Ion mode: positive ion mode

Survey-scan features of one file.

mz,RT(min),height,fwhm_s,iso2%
129.986,17.76,3.4e1,5,-
479.409,17.76,1.7e1,4,-
605.555,17.77,8.5e1,19,-
652.658,17.77,8.2e1,4,-
589.530,17.77,6.8e1,8,-
567.536,17.77,6.4e1,3,-
546.485,17.77,6.3e1,7,-
615.537,17.77,6.1e1,5,-
700.643,17.77,6.1e1,6,-
718.697,17.77,5.9e1,4,-
520.471,17.77,5.6e1,5,-
671.591,17.77,5.5e1,7,-
689.641,17.77,5.5e1,4,-
572.496,17.77,4.9e1,3,-
557.465,17.77,2.6e1,5,-
603.542,17.77,8.1e1,4,-
553.525,17.77,7.0e1,9,-
686.630,17.77,6.9e1,13,-
600.537,17.77,6.6e1,10,-
629.561,17.77,6.1e1,9,-
569.567,17.77,5.7e1,3,-
537.495,17.77,4.9e1,5,-
561.492,17.77,4.8e1,5,-
506.458,17.77,3.4e1,10,-
786.755,17.77,1.8e1,3,-
690.660,17.78,7.6e1,7,-
549.492,17.78,5.9e1,8,-
629.542,17.78,5.8e1,4,-
612.614,17.78,5.3e1,4,-
533.463,17.78,4.3e1,9,-
535.484,17.78,4.3e1,5,-
517.431,17.79,2.4e1,4,-
527.839,17.80,6.6e1,5,-
703.656,17.80,5.4e1,3,-
102.505,17.82,8.0e1,2,-
375.783,17.82,5.8e1,3,-
107.961,17.82,5.2e1,5,-
104.502,17.82,4.7e1,2,-
272.873,17.83,6.6e1,3,-
422.781,17.83,6.5e1,3,-
